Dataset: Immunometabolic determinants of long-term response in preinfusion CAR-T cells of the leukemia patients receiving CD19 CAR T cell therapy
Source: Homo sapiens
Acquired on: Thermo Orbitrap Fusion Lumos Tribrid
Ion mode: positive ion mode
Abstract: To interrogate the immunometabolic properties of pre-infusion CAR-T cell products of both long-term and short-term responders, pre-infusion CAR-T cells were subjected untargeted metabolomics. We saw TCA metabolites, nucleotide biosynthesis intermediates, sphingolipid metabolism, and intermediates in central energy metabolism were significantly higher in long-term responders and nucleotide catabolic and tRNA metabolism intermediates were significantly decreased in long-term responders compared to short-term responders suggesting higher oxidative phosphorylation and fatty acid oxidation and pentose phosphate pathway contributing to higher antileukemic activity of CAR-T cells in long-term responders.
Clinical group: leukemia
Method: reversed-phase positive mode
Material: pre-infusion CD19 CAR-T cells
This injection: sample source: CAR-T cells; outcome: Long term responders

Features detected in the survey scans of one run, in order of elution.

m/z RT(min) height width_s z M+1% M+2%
495.0199 1.23 1.3e6 5 1 19 15
827.1806 1.23 1.2e6 4 1 31 -
342.1396 1.23 1.2e6 3 1 13 -
289.0920 1.23 1.2e6 3 - - -
666.1758 1.23 1.1e6 3 1 32 -
765.1800 1.23 1.1e6 3 1 32 47
362.0976 1.23 1.1e6 2 2 28 -
137.1324 1.23 1.1e6 6 - - -
370.0832 1.23 9.9e5 3 - - -
275.9928 1.23 9.5e5 4 - - -
200.0442 1.23 9.2e5 3 - - -
180.0867 1.23 7.7e5 4 - - -
367.0817 1.23 7.5e5 4 - - -
387.0401 1.23 6.6e5 4 - - -
163.0600 1.23 6.3e5 3 - - -
443.0487 1.23 6.2e5 3 - - -
397.0424 1.23 6.1e5 4 - - -
191.0389 1.23 5.9e5 4 - - -
109.0283 1.23 5.7e5 4 - - -
533.1553 1.23 5.5e5 2 - - -
198.0972 1.23 5.4e5 4 - - -
111.0552 1.23 4.9e5 190 - - -
199.0251 1.23 4.8e5 3 - - -
198.0874 1.23 4.8e5 4 - - -
739.1587 1.23 4.6e5 2 - - -
527.1585 1.23 4.5e5 6 - - -
115.0389 1.23 4.5e5 10 - - -
139.1117 1.23 4.3e5 179 - - -
307.1026 1.23 4.2e5 3 - - -
431.0723 1.23 4.1e5 3 - - -
271.0813 1.23 3.7e5 3 - - -
837.1357 1.23 3.7e5 3 - - -
259.0813 1.23 3.6e5 4 - - -
821.1637 1.23 3.6e5 4 - - -
1169.2930 1.23 3.5e5 2 - - -
775.1355 1.23 3.5e5 3 - - -
354.1087 1.23 2.9e5 2 - - -
185.1537 1.23 2.8e5 158 - - -
211.5521 1.23 2.8e5 4 - - -
219.5384 1.23 2.5e5 3 - - -
783.2172 1.23 2.2e5 2 - - -
490.1775 1.23 2.2e5 2 - - -
357.0482 1.23 2.0e5 39 - - -
433.0197 1.24 1.1e6 4 1 18 31
388.1814 1.24 1.0e6 3 - - -
427.0760 1.24 8.7e5 5 - - -
396.0348 1.24 5.4e5 4 - - -
171.0763 1.24 4.9e5 182 - - -
387.0879 1.24 4.2e5 3 - - -
411.0984 1.24 4.2e5 4 - - -
369.0296 1.24 3.5e5 4 - - -
463.0700 1.24 3.1e5 4 - - -
306.0035 1.24 2.7e5 3 - - -
349.0709 1.24 2.5e5 2 - - -
126.0549 1.25 7.5e5 8 - - -
405.0095 1.25 5.0e5 6 - - -
138.0549 1.25 4.6e5 27 - - -
204.0866 1.25 4.4e5 8 - - -
274.0923 1.25 4.4e5 4 - - -
972.1858 1.25 3.2e5 2 - - -
314.0849 1.25 3.2e5 3 - - -
175.1077 1.25 3.0e5 4 - - -
532.1875 1.25 3.0e5 2 - - -
994.1681 1.25 2.8e5 3 - - -
113.0960 1.25 2.2e5 39 - - -
608.0890 1.26 1.4e6 6 1 27 -
426.9914 1.26 6.7e5 6 - - -
139.9821 1.26 6.0e5 11 - - -
577.9667 1.27 1.3e6 4 - - -
174.0331 1.27 5.4e5 3 - - -
629.9380 1.27 5.1e5 2 - - -
203.1138 1.27 2.9e5 2 - - -
186.0762 1.27 2.3e5 9 - - -
139.9632 1.27 1.8e5 17 - - -
661.0009 1.27 1.8e5 6 - - -
134.1175 1.27 1.8e5 4 - - -
652.0527 1.28 8.9e5 5 1 24 -
141.0546 1.28 2.8e5 43 - - -
674.0347 1.28 2.7e5 4 - - -
159.9691 1.29 1.1e6 8 - - -
142.9481 1.29 5.5e5 10 - - -
164.9299 1.29 3.8e5 5 - - -
176.9721 1.29 2.9e5 5 - - -
111.0804 1.29 2.9e5 179 - - -
143.9969 1.29 2.7e5 7 - - -
131.9742 1.29 2.6e5 6 - - -
169.1223 1.29 2.6e5 152 - - -
148.0186 1.29 2.4e5 17 - - -
262.9070 1.30 3.5e5 9 - - -
172.9770 1.31 3.8e5 10 - - -
149.9611 1.31 2.4e5 9 - - -
382.8656 1.31 2.2e5 9 - - -
604.0430 1.32 7.1e5 6 1 16 -
606.9200 1.32 2.8e5 8 - - -
301.1144 1.32 1.8e5 3 - - -
113.9636 1.32 1.2e6 12 - - -
126.0550 1.32 7.1e5 11 - - -
125.0961 1.32 3.3e5 177 - - -
542.0684 1.32 2.3e5 4 - - -
359.0286 1.33 4.5e5 179 - - -
118.9426 1.34 1.2e6 22 - - -
130.9818 1.34 3.4e5 11 - - -
198.9090 1.34 2.0e5 15 - - -
184.9856 1.34 1.9e5 15 - - -
164.9480 1.34 1.9e5 25 - - -
113.0345 1.35 8.9e5 14 - - -
115.0865 1.35 5.8e5 87 - - -
178.9928 1.35 5.2e5 4 - - -
136.9531 1.35 4.9e5 19 - - -
404.0256 1.35 3.0e5 21 - - -
178.2830 1.35 2.7e5 3 - - -
154.0500 1.35 2.4e5 19 - - -
109.0648 1.35 2.3e5 177 - - -
234.9538 1.35 2.1e5 2 - - -
229.9747 1.35 2.0e5 2 - - -
161.9695 1.35 1.8e5 11 - - -
157.0107 1.36 1.4e6 4 - - -
135.9453 1.36 6.7e5 17 - - -
219.0976 1.36 2.7e5 3 - - -
201.0160 1.36 2.2e5 3 - - -
127.0502 1.37 3.7e5 183 - - -
153.9979 1.37 2.6e5 12 - - -
124.0393 1.39 7.8e5 9 - - -
113.0709 1.39 4.0e5 183 - - -
142.0499 1.39 2.8e5 179 - - -
113.1072 1.40 7.7e5 10 - - -
114.0549 1.40 6.6e5 36 - - -
224.0683 1.40 2.7e5 7 - - -
132.1212 1.40 2.2e5 165 - - -
245.1133 1.40 2.0e5 3 - - -
137.1324 1.41 9.9e5 8 - - -
125.9863 1.41 3.1e5 21 - - -
177.9562 1.41 2.0e5 17 - - -
249.1082 1.42 6.2e5 4 - - -
428.0367 1.43 1.4e6 52 - - -
526.9536 1.43 2.9e5 15 - - -
565.9666 1.43 2.8e5 5 - - -
139.0389 1.43 2.3e5 36 - - -
671.0609 1.44 9.3e5 3 1 18 -
369.0074 1.44 9.0e5 4 - - -
113.0345 1.44 8.7e5 11 - - -
649.0789 1.44 7.0e5 3 - - -
693.0428 1.44 4.6e5 3 - - -
172.1080 1.44 4.4e5 4 - - -
174.0386 1.44 4.3e5 3 - - -
466.9839 1.44 3.2e5 5 - - -
488.9660 1.44 2.6e5 4 - - -
378.9621 1.44 2.2e5 3 - - -
381.0005 1.44 2.1e5 4 - - -
170.0424 1.44 1.9e5 3 - - -
423.9603 1.45 1.9e5 3 - - -
476.9392 1.45 1.9e5 3 - - -
277.1031 1.46 1.6e6 3 1 11 -
137.1324 1.46 9.7e5 9 - - -
135.9453 1.46 8.0e5 9 - - -
163.9402 1.46 5.5e5 19 - - -
140.0703 1.46 1.9e5 8 - - -
127.0389 1.47 9.0e5 15 - - -
124.0394 1.47 7.4e5 8 - - -
121.1012 1.48 2.4e5 179 - - -
450.1724 1.49 1.1e6 3 1 15 -
112.0505 1.49 1.0e6 4 - - -
244.0929 1.49 7.9e5 3 - - -
254.0885 1.49 3.6e5 4 - - -
450.0188 1.49 3.5e5 15 - - -
429.0402 1.49 1.9e5 32 - - -
127.1334 1.50 1.1e6 4 - - -
170.1003 1.50 8.8e5 4 - - -
266.0747 1.50 5.9e5 3 - - -
213.0304 1.50 4.5e5 3 - - -
484.2475 1.50 4.3e5 4 - - -
202.0888 1.50 2.7e5 17 - - -
317.2116 1.50 2.6e5 2 - - -
210.0888 1.50 2.2e5 3 - - -
226.0608 1.51 3.0e5 5 - - -
262.9069 1.51 1.8e5 4 - - -
178.2853 1.52 6.2e5 3 - - -
225.0670 1.52 2.1e5 9 - - -
484.1166 1.53 1.4e6 3 1 16 -
160.1332 1.53 3.5e5 4 - - -
146.1176 1.53 2.2e5 10 - - -
242.5621 1.54 1.1e6 3 2 18 -
139.0499 1.54 1.0e6 3 - - -
162.0761 1.54 9.9e5 4 - - -
717.1147 1.54 8.0e5 2 - - -
392.0343 1.54 7.8e5 4 - - -
130.0498 1.54 7.5e5 13 - - -
227.2191 1.54 4.8e5 37 - - -
739.0973 1.54 3.1e5 2 - - -
189.0734 1.54 2.7e5 2 - - -
499.9664 1.54 2.4e5 2 - - -
401.9890 1.54 2.2e5 4 - - -
446.9878 1.54 2.2e5 2 - - -
428.0093 1.54 2.0e5 2 - - -
149.0962 1.54 1.9e5 9 - - -
695.1332 1.54 1.7e6 2 - - -
358.1040 1.54 4.9e5 2 - - -
137.0594 1.54 3.6e5 183 - - -
146.0925 1.54 3.3e5 2 - - -
207.0434 1.54 3.0e5 2 - - -
203.1025 1.54 2.1e5 3 - - -
174.1488 1.55 1.2e6 2 - - -
711.1280 1.55 1.1e6 2 - - -
157.0351 1.55 7.2e5 3 - - -
542.0683 1.55 6.6e5 4 - - -
173.0920 1.55 4.7e5 180 - - -
712.1125 1.55 4.6e5 2 - - -
351.0966 1.55 4.5e5 2 - - -
718.0996 1.55 4.4e5 3 - - -
262.1751 1.55 3.5e5 2 - - -
230.1137 1.55 3.4e5 2 - - -
178.9460 1.55 3.1e5 3 - - -
274.1510 1.55 3.0e5 2 - - -
168.0655 1.55 2.9e5 7 - - -
174.9915 1.55 2.6e5 2 - - -
119.0352 1.55 2.5e5 5 - - -
205.0287 1.55 2.3e5 3 - - -
145.0608 1.55 2.1e5 37 - - -
365.0494 1.55 2.0e5 4 - - -
156.1382 1.55 1.9e5 2 - - -
242.6421 1.55 1.8e5 3 - - -
371.0365 1.56 1.2e6 4 - - -
386.0472 1.56 7.7e5 4 - - -
129.1022 1.56 3.9e5 59 - - -
179.0485 1.56 3.8e5 3 - - -
146.0270 1.56 3.7e5 3 - - -
697.0999 1.56 3.6e5 2 - - -
138.0427 1.56 3.4e5 4 - - -
130.0862 1.56 3.0e5 6 - - -
150.0550 1.56 2.9e5 3 - - -
233.0591 1.56 2.6e5 3 - - -
307.0833 1.56 2.2e5 3 - - -
138.0661 1.56 2.1e5 84 - - -
133.0075 1.56 2.0e5 3 - - -
170.9767 1.56 2.0e5 3 - - -
352.0553 1.56 1.9e5 5 - - -
295.0664 1.57 6.5e5 3 - - -
133.0317 1.58 7.3e5 2 - - -
124.0393 1.58 6.2e5 2 - - -
175.0017 1.58 2.7e5 5 - - -
178.2824 1.59 3.0e5 3 - - -
113.9636 1.60 9.7e5 3 - - -
139.9821 1.60 9.1e5 5 - - -
113.1072 1.60 6.9e5 5 - - -
128.9507 1.61 3.8e5 23 - - -
132.0035 1.61 2.9e5 30 - - -
137.1324 1.62 8.3e5 8 - - -
130.0079 1.62 6.2e5 32 - - -
186.9564 1.62 3.7e5 9 - - -
182.9853 1.62 3.6e5 14 - - -
131.0523 1.62 3.2e5 19 - - -
130.9664 1.62 2.8e5 13 - - -
113.1072 1.63 7.1e5 3 - - -
269.2484 1.63 4.6e5 43 - - -
181.1588 1.63 2.6e5 179 - - -
158.0028 1.65 9.4e5 27 - - -
120.0236 1.65 4.2e5 30 - - -
113.9636 1.66 1.1e6 5 - - -
118.0862 1.67 1.6e6 3 - - -
127.0389 1.67 7.7e5 10 - - -
132.0365 1.67 4.5e5 2 - - -
128.0192 1.67 3.1e5 25 - - -
138.0549 1.69 3.3e5 88 - - -
459.0575 1.70 2.3e5 7 - - -
415.0803 1.70 2.1e5 5 - - -
348.9558 1.70 2.0e5 9 - - -
417.0696 1.71 1.6e6 5 1 14 -
179.0489 1.71 1.4e6 6 1 10 -
447.0299 1.71 1.2e6 5 1 17 11
431.0584 1.71 6.8e5 5 - - -
140.0088 1.71 6.6e5 6 - - -
292.0053 1.71 6.5e5 6 - - -
130.0244 1.71 5.6e5 5 - - -
235.0154 1.71 5.3e5 7 - - -
216.0329 1.71 2.9e5 4 - - -
424.0150 1.71 2.6e5 6 - - -
296.9842 1.71 2.6e5 6 - - -
112.0139 1.71 2.5e5 6 - - -
459.0099 1.71 2.2e5 5 - - -
515.0461 1.71 2.0e5 5 - - -
197.0594 1.72 1.5e6 6 1 8 -
141.0151 1.72 1.4e6 6 - - -
131.0307 1.72 1.2e6 3 - - -
241.0234 1.72 1.0e6 8 - - -
402.0330 1.72 9.0e5 5 1 16 -
415.0936 1.72 8.0e5 5 1 23 -
160.0319 1.72 7.3e5 6 - - -
218.0351 1.72 6.3e5 6 - - -
437.0281 1.72 5.5e5 6 - - -
113.0202 1.72 4.4e5 5 - - -
133.0433 1.72 4.0e5 5 - - -
247.0076 1.72 3.8e5 7 - - -
529.0351 1.72 3.6e5 6 - - -
281.0118 1.72 3.2e5 8 - - -
114.0265 1.72 3.1e5 6 - - -
627.1101 1.72 2.9e5 5 - - -
223.9916 1.72 2.7e5 6 - - -
213.0798 1.72 2.6e5 6 - - -
437.0752 1.72 2.4e5 6 - - -
265.0343 1.72 2.3e5 7 - - -
259.0343 1.72 2.1e5 6 - - -
150.0478 1.72 2.0e5 6 - - -
132.0370 1.73 1.3e6 5 - - -
113.9636 1.73 8.8e5 7 - - -
295.9765 1.73 8.2e5 8 - - -
151.0540 1.73 6.7e5 6 - - -
267.0230 1.73 4.7e5 7 - - -
142.0214 1.73 2.8e5 5 - - -
439.0515 1.73 2.4e5 6 - - -
303.9580 1.73 2.4e5 11 - - -
178.2859 1.74 3.1e5 3 - - -
205.9809 1.74 2.6e5 8 - - -
129.0182 1.75 3.7e5 9 - - -
340.0028 1.75 2.3e5 8 - - -
139.0025 1.75 2.1e5 7 - - -
413.0447 1.75 1.9e5 6 - - -
215.0162 1.75 1.6e6 7 1 8 -
210.0609 1.75 7.3e5 6 - - -
441.9980 1.76 2.7e5 5 - - -
125.0363 1.78 7.3e5 15 - - -
127.0390 1.79 9.3e5 10 1 10 -
131.0523 1.79 3.2e5 12 - - -
157.0859 1.79 2.8e5 117 - - -
130.0498 1.80 7.5e5 16 - - -
113.0345 1.81 8.2e5 14 - - -
153.0659 1.82 2.9e5 189 - - -
386.0470 1.82 2.4e5 6 - - -
364.0655 1.83 1.6e6 7 1 13 -
135.9453 1.83 7.5e5 5 - - -
204.1230 1.86 5.5e5 7 - - -
113.1073 1.88 7.8e5 13 - - -
150.0584 1.89 4.6e5 6 - - -
133.0317 1.89 1.9e5 6 - - -
178.2844 1.90 3.3e5 5 - - -
371.0366 1.90 3.0e5 6 - - -
349.0545 1.91 1.5e6 6 1 10 -
137.1324 1.91 1.2e6 9 - - -
135.9453 1.91 9.1e5 9 - - -
113.0345 1.91 9.0e5 6 - - -
155.0703 1.91 2.9e5 178 - - -
140.0705 1.91 1.9e5 6 - - -
330.0731 1.95 5.7e5 6 - - -
127.0389 1.96 9.1e5 3 1 12 -
118.9426 1.98 8.7e5 19 - - -
137.1324 1.98 1.1e6 12 - - -
151.1118 1.98 2.2e5 95 - - -
126.1364 1.99 1.0e6 5 - - -
113.1072 1.99 8.2e5 3 - - -
114.0549 1.99 6.9e5 18 - - -
126.0549 2.00 7.3e5 31 - - -
139.0501 2.00 6.3e5 38 - - -
121.0397 2.01 2.5e5 9 - - -
159.0277 2.02 7.7e5 7 - - -
113.1072 2.04 7.0e5 4 - - -
132.0369 2.04 5.7e5 3 - - -
141.0149 2.05 1.1e6 5 1 11 -
126.1364 2.05 1.0e6 4 - - -
157.0608 2.05 2.9e5 160 - - -
149.0347 2.05 1.8e5 16 - - -
130.0244 2.06 3.5e5 4 - - -
133.0429 2.06 2.3e5 6 - - -
113.0345 2.07 8.8e5 10 - - -
205.9809 2.07 2.5e5 11 - - -
459.0099 2.07 1.8e5 6 - - -
447.0299 2.08 8.9e5 6 1 17 12
415.0936 2.08 6.0e5 5 - - -
235.0154 2.08 4.3e5 7 - - -
267.0230 2.08 4.2e5 8 - - -
281.0119 2.08 3.8e5 9 - - -
216.0329 2.08 2.5e5 4 - - -
529.0350 2.08 2.5e5 6 - - -
430.0893 2.08 2.4e5 149 - - -
223.9917 2.08 2.2e5 9 - - -
265.0343 2.08 2.2e5 7 - - -
446.0230 2.09 1.6e6 5 - - -
197.0594 2.09 1.4e6 5 - - -
179.0489 2.09 1.3e6 6 1 7 -
132.0370 2.09 1.2e6 5 - - -
131.0308 2.09 8.4e5 5 - - -
160.0319 2.09 6.7e5 6 - - -
151.0540 2.09 6.7e5 5 - - -
437.0281 2.09 5.4e5 5 - - -
431.0584 2.09 4.7e5 6 - - -
296.9842 2.09 3.7e5 9 - - -
133.0433 2.09 3.2e5 5 - - -
417.0696 2.10 1.5e6 5 1 17 -
141.0151 2.10 1.3e6 6 1 18 -
131.0307 2.10 1.0e6 5 - - -
295.9765 2.10 9.2e5 9 - - -
241.0235 2.10 6.9e5 10 - - -
402.0330 2.10 6.8e5 5 1 13 -
140.0088 2.10 5.6e5 7 - - -
218.0351 2.10 5.0e5 5 - - -
129.0182 2.10 4.3e5 7 - - -
113.0202 2.10 3.7e5 6 - - -
224.0683 2.10 3.3e5 45 - - -
259.0343 2.10 2.7e5 8 - - -
292.0054 2.10 2.6e5 8 - - -
114.0265 2.10 2.5e5 7 - - -
441.9980 2.10 2.4e5 5 - - -
